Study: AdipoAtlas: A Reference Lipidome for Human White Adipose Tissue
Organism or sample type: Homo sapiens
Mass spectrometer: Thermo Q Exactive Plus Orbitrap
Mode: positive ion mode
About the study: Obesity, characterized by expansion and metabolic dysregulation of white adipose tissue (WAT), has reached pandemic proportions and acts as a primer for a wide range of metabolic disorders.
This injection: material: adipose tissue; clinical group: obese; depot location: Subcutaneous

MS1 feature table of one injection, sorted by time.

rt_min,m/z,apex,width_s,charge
2.10,355.220,7.0e5,18,-
2.10,413.348,6.9e5,10,-
2.10,550.388,4.4e5,7,2
2.10,249.225,4.0e5,10,-
2.10,200.042,2.8e5,33,-
2.10,520.312,2.5e5,8,-
2.10,632.385,2.3e5,18,-
2.10,211.109,4.5e5,10,-
2.10,593.405,3.4e5,10,-
2.10,227.128,3.4e5,7,-
2.10,258.279,2.1e5,11,-
2.11,286.282,2.7e5,6,-
2.11,163.968,2.1e5,22,-
2.12,606.915,2.7e5,18,-
2.12,812.054,2.3e5,22,-
2.13,839.082,5.0e5,31,-
2.13,163.133,3.4e5,166,-
2.13,242.175,2.2e5,12,-
2.14,406.202,4.5e5,8,-
2.14,214.084,3.1e5,5,-
2.15,272.186,1.5e6,12,1
2.15,171.102,6.6e5,3,-
2.15,214.095,3.5e5,9,-
2.15,537.375,2.5e5,12,-
2.16,810.549,1.2e6,23,1
2.16,541.262,7.7e5,11,-
2.16,860.594,4.3e5,28,-
2.16,300.283,4.2e5,7,-
2.16,557.879,3.7e5,20,-
2.16,175.098,3.4e5,4,-
2.16,503.306,3.0e5,11,-
2.16,227.125,2.8e5,8,-
2.16,152.082,2.2e5,6,-
2.16,571.429,7.2e5,10,2
2.16,692.406,6.1e5,19,1
2.16,199.097,2.8e5,7,-
2.16,593.907,2.5e5,36,-
2.16,796.534,2.1e5,15,-
2.17,206.140,4.3e5,4,-
2.17,371.233,3.0e5,5,-
2.18,536.372,1.3e6,12,2
2.18,190.109,8.0e5,5,-
2.18,557.377,5.9e5,28,-
2.18,167.093,5.0e5,5,-
2.18,861.095,4.4e5,13,-
2.18,534.356,4.1e5,13,2
2.18,413.244,2.6e5,15,1
2.19,246.243,2.2e6,7,1
2.19,578.382,1.3e6,15,2
2.19,419.775,4.9e5,6,2
2.19,280.186,4.3e5,5,3
2.19,523.341,2.9e5,10,-
2.23,192.125,7.4e5,8,-
2.23,529.382,3.0e5,13,-
2.24,214.095,3.8e5,17,-
2.26,304.264,5.9e5,10,1
2.26,248.201,5.7e5,5,1
2.26,557.413,4.7e5,9,2
2.26,628.427,3.6e5,16,1
2.27,546.374,5.9e5,10,2
2.29,312.202,1.4e6,5,1
2.29,194.140,7.8e5,2,-
2.29,168.113,3.1e5,15,-
2.29,506.317,3.0e5,11,-
2.29,189.114,2.5e5,15,-
2.32,455.260,3.2e5,11,1
2.33,464.358,7.1e5,6,1
2.33,220.097,2.8e5,17,-
2.33,514.323,2.2e5,6,-
2.33,620.349,2.1e5,13,-
2.35,163.098,1.7e6,4,-
2.35,204.125,5.1e5,6,-
2.35,206.140,4.9e5,8,-
2.35,167.093,4.3e5,2,-
2.35,208.156,3.2e5,7,-
2.35,214.096,3.1e5,5,-
2.35,175.098,3.1e5,9,-
2.35,561.388,2.2e5,22,-
2.35,214.085,3.8e5,12,-
2.35,164.093,2.8e5,6,-
2.35,336.186,2.6e5,12,-
2.35,572.902,2.2e5,7,-
2.37,335.154,3.5e5,12,-
2.37,175.098,2.3e5,4,-
2.37,628.928,2.2e5,23,-
2.38,192.123,2.2e6,12,-
2.38,235.129,1.9e6,13,1
2.38,317.143,1.4e6,14,1
2.38,327.171,4.2e5,7,-
2.38,407.316,4.1e5,5,1
2.38,572.401,2.4e5,8,-
2.39,316.180,6.0e5,11,-
2.40,335.685,8.8e5,12,-
2.40,560.328,8.7e5,9,1
2.40,293.143,3.2e5,5,2
2.41,653.335,1.8e6,12,1
2.41,593.442,1.1e6,6,2
2.41,585.288,8.8e5,6,1
2.41,614.411,3.9e5,10,2
2.41,669.309,3.5e5,12,1
